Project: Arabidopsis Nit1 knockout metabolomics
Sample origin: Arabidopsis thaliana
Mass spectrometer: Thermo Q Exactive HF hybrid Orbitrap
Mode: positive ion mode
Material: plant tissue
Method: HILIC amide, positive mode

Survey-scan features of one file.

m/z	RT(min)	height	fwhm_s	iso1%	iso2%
403.3615	2.57	3.3e6	2	23	-
239.1869	2.57	5.8e5	3	-	-
387.2018	2.57	2.1e6	5	-	-
165.1276	2.57	1.8e6	5	15	-
189.1276	2.57	1.4e6	5	-	-
183.1382	2.57	1.2e6	5	-	-
299.1901	2.57	9.4e5	4	-	-
149.0963	2.57	8.4e5	5	-	-
147.1169	2.57	7.6e5	5	-	-
123.0806	2.57	7.4e5	6	-	-
167.1068	2.57	7.0e5	5	-	-
178.1341	2.58	5.8e5	4	-	-
237.1125	2.59	3.6e6	4	11	-
417.1331	2.59	3.4e6	6	22	-
192.0657	2.59	2.1e6	5	10	-
359.1705	2.59	1.6e6	8	19	-
221.1175	2.59	1.0e6	6	13	-
234.1339	2.59	7.4e5	4	-	-
310.1320	2.59	6.7e5	6	-	-
371.2069	2.60	1.8e6	10	-	-
321.1085	2.60	8.9e5	5	-	-
101.8442	2.60	6.8e5	2	-	-
399.1518	2.60	6.3e5	7	-	-
74.0965	2.60	1.3e6	20	-	-
408.5163	2.60	9.3e5	2	-	-
77.0389	2.60	5.9e5	2	-	-
102.4115	2.61	6.8e5	3	-	-
375.3301	2.62	3.8e6	2	-	-
146.1177	2.62	3.4e6	2	-	-
387.1221	2.62	1.2e6	7	-	-
100.8781	2.62	7.4e5	4	-	-
103.4007	2.62	6.8e5	3	-	-
158.0272	2.63	4.6e6	8	-	-
214.1020	2.63	8.3e5	8	-	-
128.1072	2.63	5.6e5	5	-	-
130.0653	2.64	2.9e6	4	-	-
350.2178	2.65	2.0e6	3	19	-
336.1082	2.65	1.3e6	8	20	-
146.0603	2.65	9.5e5	8	-	-
111.0918	2.65	9.4e5	10	-	-
210.1147	2.65	6.5e5	3	-	-
318.0978	2.65	6.3e5	6	-	-
288.1446	2.66	3.4e6	4	14	-
197.1175	2.66	1.3e6	10	14	-
252.1093	2.66	1.0e6	5	-	-
91.0544	2.66	9.7e5	4	-	-
116.0708	2.66	9.6e5	4	-	-
342.2128	2.66	8.5e5	3	-	-
385.1862	2.66	6.6e5	6	-	-
170.0814	2.67	1.5e6	4	9	-
247.1081	2.68	5.0e6	7	14	-
207.0768	2.68	3.1e6	6	10	-
205.1226	2.68	9.8e5	7	16	-
163.0603	2.68	5.3e5	8	-	-
284.1132	2.68	5.1e5	7	-	-
111.0918	2.69	1.2e6	2	-	-
237.1335	2.69	1.0e6	5	-	-
83.0605	2.70	1.3e6	7	-	-
132.1020	2.71	1.2e6	3	-	-
181.0861	2.71	5.4e5	5	-	-
128.0530	2.72	3.8e6	2	-	-
103.0577	2.72	1.2e6	7	-	-
153.0912	2.72	5.5e5	9	-	-
352.1508	2.74	3.1e6	5	16	-
278.1239	2.74	7.8e5	5	-	-
239.1282	2.74	7.2e5	8	-	-
173.0712	2.74	6.6e5	5	-	-
208.1416	2.74	6.1e5	5	-	-
227.0914	2.74	5.5e5	8	-	-
125.1075	2.74	5.4e5	10	-	-
80.1342	2.77	2.1e6	3	-	-
341.1712	2.77	1.2e6	5	24	-
231.0438	2.77	8.6e5	5	-	-
207.1383	2.77	4.5e6	5	-	-
387.2018	2.77	2.0e6	7	-	-
274.0925	2.77	2.0e6	4	12	-
223.1332	2.77	1.8e6	14	-	-
161.0632	2.77	1.6e6	12	-	-
129.1024	2.77	1.6e6	20	-	-
322.0773	2.77	1.4e6	18	-	-
192.0506	2.77	1.3e6	17	-	-
92.0370	2.77	1.0e6	2	-	-
245.0958	2.77	9.1e5	5	-	-
107.9669	2.77	6.7e5	16	-	-
399.1226	2.77	5.5e5	7	-	-
189.1276	2.77	5.2e5	5	-	-
508.1544	2.81	4.1e6	7	29	3
156.1385	2.81	2.1e6	5	8	-
113.1075	2.81	1.5e6	3	-	-
362.1450	2.82	2.1e6	6	21	-
145.0796	2.82	8.4e5	2	-	-
118.1228	2.83	2.6e6	3	6	-
183.0655	2.83	1.7e6	6	10	-
280.1031	2.83	1.1e6	10	14	-
245.0660	2.83	5.2e5	12	-	-
111.0918	2.84	2.6e6	8	6	-
114.1279	2.84	2.0e6	3	9	-
129.1023	2.84	1.8e6	2	-	-
147.0918	2.84	1.2e6	3	-	-
478.1437	2.85	4.7e6	9	29	3
